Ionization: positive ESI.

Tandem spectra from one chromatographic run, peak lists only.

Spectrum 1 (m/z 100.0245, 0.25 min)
56.965   34
64.001   39
67.993   102
69.010   40
73.006   999
76.998   130
79.021   75
81.018   162
82.011   310
100.024   25

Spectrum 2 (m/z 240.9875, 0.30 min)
70.065   22
79.021   51
84.960   844
102.970   83
122.060   22
132.102   133
140.071   30
162.974   853
163.978   25
164.970   30
180.984   999
181.988   31
182.980   29
198.995   43

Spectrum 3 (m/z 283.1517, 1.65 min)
70.065   39
84.081   55
86.097   48
89.060   41
98.060   42
136.039   40
153.066   52
198.113   54
205.060   54
237.124   43
265.082   56
265.107   47
265.141   85
283.152   999

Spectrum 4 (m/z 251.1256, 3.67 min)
59.050   94
81.070   80
93.070   84
95.085   75
105.070   85
107.086   125
121.101   96
123.081   86
137.060   111
229.074   79
233.153   89
233.165   82
247.086   90
251.125   999

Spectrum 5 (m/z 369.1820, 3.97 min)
93.070   710
95.086   670
97.065   523
105.070   517
107.086   999
119.086   968
123.081   690
133.101   808
145.101   846
149.097   548
165.091   522
191.107   615
279.175   543
317.175   683

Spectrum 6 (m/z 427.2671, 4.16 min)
55.055   119
71.049   120
81.070   152
95.086   180
99.044   138
107.086   198
109.101   141
121.101   116
123.081   127
125.096   150
127.112   137
135.081   124
165.091   121
427.267   999

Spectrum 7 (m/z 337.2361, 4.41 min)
81.070   162
93.070   100
95.086   217
105.070   104
107.086   160
109.101   151
119.086   105
125.096   102
135.117   135
161.133   135
283.206   137
301.217   295
319.227   176
337.235   999

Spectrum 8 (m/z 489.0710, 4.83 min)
69.070   61
83.086   73
93.070   76
95.086   84
109.101   73
119.086   56
123.080   90
123.117   61
125.096   55
159.044   95
186.191   48
189.128   71
376.749   52
489.071   999

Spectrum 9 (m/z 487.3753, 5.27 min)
55.940   58
57.935   64
59.050   75
71.086   71
72.055   55
88.887   66
90.977   168
93.070   80
141.092   96
150.136   61
187.001   67
216.923   73
327.824   74
487.375   999

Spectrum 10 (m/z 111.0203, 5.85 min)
70.066   30
72.937   39
77.999   158
87.004   999
88.004   629
89.002   312
91.889   23
96.009   85
97.010   284
98.007   91

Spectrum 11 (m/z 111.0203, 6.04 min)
55.055   21
69.045   36
70.065   30
72.937   38
77.999   172
78.999   45
87.004   999
88.004   832
89.002   349
90.948   26
96.009   74
97.010   345
98.007   123

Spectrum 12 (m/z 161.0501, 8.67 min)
80.945   104
84.960   190
105.034   106
113.964   199
114.956   98
116.966   111
120.024   145
128.951   128
132.970   144
138.034   999
139.030   133
139.982   519
140.030   96
161.050   276
